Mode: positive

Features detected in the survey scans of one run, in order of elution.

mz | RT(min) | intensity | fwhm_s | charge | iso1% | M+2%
612.217 | 16.10 | 7.1e0 | 6 | - | - | -
454.408 | 16.10 | 5.3e0 | 9 | - | - | -
537.195 | 16.12 | 1.6e1 | 28 | - | - | -
112.088 | 16.12 | 6.1e0 | 9 | - | - | -
195.138 | 16.12 | 4.1e0 | 10 | - | - | -
145.964 | 16.14 | 1.2e1 | 14 | - | - | -
199.191 | 16.14 | 1.0e1 | 9 | - | - | -
136.034 | 16.14 | 8.1e0 | 14 | - | - | -
105.965 | 16.14 | 7.1e0 | 3 | - | - | -
631.227 | 16.14 | 2.0e0 | 7 | - | - | -
526.468 | 16.15 | 1.6e1 | 17 | - | - | -
270.299 | 16.15 | 6.1e0 | 6 | - | - | -
122.095 | 16.15 | 5.7e0 | 5 | - | - | -
459.363 | 16.15 | 3.0e0 | 10 | - | - | -
614.524 | 16.17 | 1.6e1 | 13 | - | - | -
339.365 | 16.17 | 1.3e1 | 12 | - | - | -
140.001 | 16.17 | 7.9e0 | 15 | - | - | -
295.244 | 16.19 | 8.1e0 | 7 | - | - | -
483.445 | 16.19 | 5.1e0 | 7 | - | - | -
429.417 | 16.19 | 3.0e0 | 10 | - | - | -
271.294 | 16.21 | 2.0e1 | 11 | - | - | -
113.073 | 16.21 | 3.0e0 | 11 | - | - | -
678.281 | 16.21 | 3.0e0 | 6 | - | - | -
336.343 | 16.22 | 2.1e1 | 7 | - | - | -
108.915 | 16.22 | 1.3e1 | 26 | - | - | -
610.213 | 16.22 | 1.0e1 | 10 | - | - | -
395.384 | 16.22 | 5.1e0 | 8 | - | - | -
117.072 | 16.22 | 4.1e0 | 8 | - | - | -
279.170 | 16.24 | 7.1e0 | 8 | - | - | -
440.392 | 16.26 | 8.1e0 | 9 | - | - | -
124.094 | 16.26 | 6.1e0 | 22 | - | - | -
138.984 | 16.26 | 4.1e0 | 9 | - | - | -
409.932 | 16.26 | 2.0e0 | 8 | - | - | -
101.014 | 16.27 | 8.6e0 | 6 | - | - | -
236.181 | 16.27 | 7.1e0 | 7 | - | - | -
484.423 | 16.29 | 1.7e1 | 6 | - | - | -
384.362 | 16.29 | 1.3e1 | 10 | - | - | -
686.224 | 16.29 | 3.0e0 | 6 | - | - | -
271.290 | 16.31 | 1.8e1 | 9 | - | - | -
184.998 | 16.31 | 1.0e1 | 8 | - | - | -
103.090 | 16.32 | 8.9e0 | 7 | - | - | -
128.038 | 16.32 | 3.0e0 | 5 | - | - | -
281.080 | 16.32 | 3.0e0 | 9 | - | - | -
117.077 | 16.34 | 4.1e0 | 6 | - | - | -
117.108 | 16.34 | 3.0e0 | 7 | - | - | -
391.309 | 16.36 | 1.8e1 | 4 | - | - | -
539.207 | 16.36 | 3.0e0 | 7 | - | - | -
453.415 | 16.36 | 2.0e0 | 8 | - | - | -
125.110 | 16.36 | 2.0e0 | 9 | - | - | -
136.033 | 16.38 | 1.3e1 | 18 | - | - | -
394.374 | 16.38 | 5.1e0 | 8 | - | - | -
172.157 | 16.38 | 3.0e0 | 6 | - | - | -
537.187 | 16.39 | 1.1e1 | 6 | - | - | -
279.182 | 16.39 | 8.1e0 | 5 | - | - | -
498.417 | 16.39 | 6.1e0 | 6 | - | - | -
289.195 | 16.39 | 4.1e0 | 8 | - | - | -
384.370 | 16.41 | 1.2e1 | 7 | - | - | -
440.384 | 16.41 | 1.0e1 | 14 | - | - | -
139.994 | 16.41 | 8.1e0 | 8 | - | - | -
120.062 | 16.41 | 5.4e0 | 6 | - | - | -
115.091 | 16.41 | 5.1e0 | 5 | - | - | -
114.100 | 16.43 | 4.1e0 | 20 | - | - | -
429.344 | 16.44 | 3.0e0 | 6 | - | - | -
199.196 | 16.46 | 7.1e0 | 8 | - | - | -
102.079 | 16.48 | 1.9e1 | 19 | - | - | -
313.262 | 16.48 | 3.0e0 | 5 | - | - | -
291.279 | 16.49 | 5.1e0 | 6 | - | - | -
174.135 | 16.49 | 3.0e0 | 14 | - | - | -
108.912 | 16.51 | 1.5e1 | 12 | - | - | -
438.391 | 16.51 | 6.1e0 | 5 | - | - | -
144.991 | 16.53 | 1.7e1 | 44 | - | - | -
171.163 | 16.55 | 1.6e1 | 18 | - | - | -
146.995 | 16.55 | 8.1e0 | 21 | - | - | -
117.069 | 16.55 | 2.0e0 | 12 | - | - | -
115.970 | 16.56 | 5.1e0 | 12 | - | - | -
105.961 | 16.58 | 8.5e0 | 23 | - | - | -
101.514 | 16.58 | 6.1e0 | 10 | - | - | -
185.001 | 16.61 | 6.1e0 | 6 | - | - | -
101.973 | 16.61 | 5.1e0 | 5 | - | - | -
143.969 | 16.63 | 1.4e1 | 8 | - | - | -
103.096 | 16.63 | 1.2e1 | 7 | - | - | -
158.104 | 16.63 | 2.0e0 | 12 | - | - | -
144.994 | 16.65 | 1.7e1 | 13 | - | - | -
100.016 | 16.67 | 2.0e0 | 9 | - | - | -
114.102 | 16.67 | 2.0e0 | 7 | - | - | -
170.107 | 16.70 | 1.1e1 | 10 | - | - | -
174.137 | 16.70 | 5.1e0 | 5 | - | - | -
149.036 | 16.73 | 1.6e1 | 6 | - | - | -
100.021 | 16.75 | 3.0e0 | 7 | - | - | -
108.913 | 16.78 | 9.9e0 | 7 | - | - | -
282.233 | 16.78 | 3.1e0 | 6 | - | - | -
105.965 | 16.84 | 9.1e0 | 9 | - | - | -
144.989 | 16.85 | 1.5e1 | 6 | - | - | -
124.093 | 16.85 | 6.1e0 | 14 | - | - | -
179.078 | 16.85 | 4.1e0 | 8 | - | - | -
102.099 | 16.87 | 2.1e1 | 11 | - | - | -
129.068 | 16.89 | 2.0e0 | 7 | - | - | -
108.916 | 16.90 | 8.1e0 | 11 | - | - | -
138.986 | 16.90 | 3.0e0 | 6 | - | - | -
102.079 | 16.92 | 1.3e1 | 11 | - | - | -
100.082 | 16.92 | 5.1e0 | 6 | - | - | -
114.102 | 16.92 | 3.0e0 | 8 | - | - | -
236.187 | 16.94 | 5.1e0 | 8 | - | - | -
338.374 | 16.95 | 4.1e0 | 7 | - | - | -
111.025 | 16.97 | 3.0e0 | 6 | - | - | -
234.988 | 17.01 | 7.6e0 | 15 | - | - | -
103.964 | 17.06 | 1.8e1 | 37 | - | - | -
100.089 | 17.06 | 6.8e0 | 5 | - | - | -
103.097 | 17.06 | 5.9e0 | 6 | - | - | -
113.079 | 17.06 | 2.0e0 | 7 | - | - | -
147.944 | 17.07 | 2.1e1 | 14 | - | - | -
106.913 | 17.07 | 9.1e0 | 13 | - | - | -
147.940 | 17.09 | 2.0e1 | 8 | - | - | -
142.109 | 17.09 | 1.0e1 | 13 | - | - | -
611.226 | 17.09 | 1.0e1 | 7 | - | - | -
207.166 | 17.09 | 3.0e0 | 8 | - | - | -
146.989 | 17.11 | 8.1e0 | 5 | - | - | -
170.109 | 17.11 | 8.1e0 | 14 | - | - | -
136.028 | 17.12 | 3.0e0 | 11 | - | - | -
143.968 | 17.14 | 5.1e0 | 9 | - | - | -
236.976 | 17.16 | 6.2e0 | 7 | - | - | -
339.361 | 17.18 | 7.1e0 | 4 | - | - | -
485.418 | 17.18 | 2.0e0 | 10 | - | - | -
112.096 | 17.19 | 4.1e0 | 12 | - | - | -
102.137 | 17.24 | 1.3e1 | 14 | - | - | -
105.960 | 17.24 | 8.1e0 | 8 | - | - | -
167.119 | 17.26 | 6.1e0 | 10 | - | - | -
101.042 | 17.29 | 3.0e0 | 11 | - | - | -
106.913 | 17.31 | 7.1e0 | 15 | - | - | -
120.069 | 17.31 | 4.1e0 | 11 | - | - | -
103.135 | 17.33 | 2.0e0 | 6 | - | - | -
170.106 | 17.35 | 6.1e0 | 8 | - | - | -
391.314 | 17.38 | 6.9e0 | 10 | - | - | -
339.375 | 17.38 | 4.1e0 | 8 | - | - | -
146.989 | 17.40 | 1.2e1 | 13 | - | - | -
108.915 | 17.40 | 9.9e0 | 30 | - | - | -
142.103 | 17.41 | 4.7e0 | 9 | - | - | -
147.941 | 17.46 | 2.0e1 | 19 | - | - | -
764.584 | 17.48 | 4.1e0 | 8 | - | - | -
228.210 | 17.52 | 4.1e0 | 14 | - | - | -
106.917 | 17.55 | 1.1e1 | 6 | - | - | -
143.968 | 17.55 | 3.0e0 | 5 | - | - | -
105.961 | 17.58 | 9.1e0 | 16 | - | - | -
108.088 | 17.60 | 1.1e1 | 9 | - | - | -
141.074 | 17.62 | 8.6e0 | 5 | - | - | -
335.299 | 17.62 | 2.0e0 | 7 | - | - | -
686.255 | 17.65 | 7.1e0 | 13 | - | - | -
684.234 | 17.67 | 1.5e1 | 7 | - | - | -
103.098 | 17.67 | 3.0e0 | 4 | - | - | -
685.242 | 17.69 | 1.8e1 | 8 | - | - | -
489.374 | 17.70 | 1.0e1 | 7 | - | - | -
401.308 | 17.72 | 1.9e1 | 9 | - | - | -
536.209 | 17.72 | 7.0e0 | 11 | - | - | -
250.191 | 17.72 | 6.1e0 | 5 | - | - | -
126.103 | 17.72 | 4.1e0 | 11 | - | - | -
526.469 | 17.72 | 4.1e0 | 7 | - | - | -
558.911 | 17.72 | 3.0e0 | 6 | - | - | -
1022.281 | 17.74 | 7.1e0 | 5 | - | - | -
385.321 | 17.74 | 5.1e0 | 8 | - | - | -
404.856 | 17.74 | 5.1e0 | 3 | - | - | -
163.008 | 17.74 | 2.0e0 | 7 | - | - | -
362.946 | 17.75 | 2.0e1 | 7 | - | - | -
444.363 | 17.77 | 4.1e0 | 9 | - | - | -
147.941 | 17.79 | 1.8e1 | 5 | - | - | -
131.944 | 17.91 | 2.1e1 | 7 | - | - | -
122.972 | 17.92 | 1.5e1 | 10 | - | - | -
147.975 | 17.94 | 1.8e1 | 10 | - | - | -
218.883 | 17.94 | 1.6e1 | 9 | - | - | -
201.017 | 17.94 | 1.4e1 | 7 | - | - | -
127.464 | 17.96 | 1.9e1 | 12 | - | - | -
411.791 | 17.97 | 1.8e1 | 10 | - | - | -
513.716 | 17.97 | 1.7e1 | 4 | - | - | -
724.588 | 17.97 | 1.2e1 | 7 | - | - | -
184.937 | 17.97 | 1.2e1 | 11 | - | - | -
295.895 | 17.99 | 1.6e1 | 9 | - | - | -
185.934 | 18.01 | 1.9e1 | 11 | - | - | -
407.778 | 18.03 | 1.9e1 | 10 | - | - | -
704.602 | 18.03 | 1.9e1 | 12 | - | - | -
172.005 | 18.03 | 1.5e1 | 15 | - | - | -
627.621 | 18.03 | 1.3e1 | 10 | - | - | -
794.534 | 18.03 | 1.2e1 | 10 | - | - | -
743.563 | 18.04 | 1.6e1 | 5 | - | - | -
278.913 | 18.04 | 1.5e1 | 7 | - | - | -
587.675 | 18.04 | 1.3e1 | 10 | - | - | -
129.961 | 18.04 | 9.1e0 | 11 | - | - | -
435.782 | 18.06 | 1.8e1 | 9 | - | - | -
477.713 | 18.06 | 1.8e1 | 13 | - | - | -
516.706 | 18.06 | 1.6e1 | 7 | - | - | -
707.603 | 18.06 | 1.6e1 | 7 | - | - | -
663.626 | 18.06 | 1.5e1 | 7 | - | - | -
144.993 | 18.06 | 1.5e1 | 8 | - | - | -
544.671 | 18.08 | 1.9e1 | 9 | - | - | -
826.501 | 18.08 | 1.2e1 | 8 | - | - | -
326.872 | 18.09 | 1.6e1 | 17 | - | - | -
636.634 | 18.09 | 1.5e1 | 7 | - | - | -
662.617 | 18.09 | 1.5e1 | 8 | - | - | -
135.982 | 18.13 | 1.0e1 | 14 | - | - | -
124.969 | 18.14 | 1.4e1 | 7 | - | - | -
377.869 | 18.14 | 1.3e1 | 18 | - | - | -
743.581 | 18.18 | 1.5e1 | 6 | - | - | -
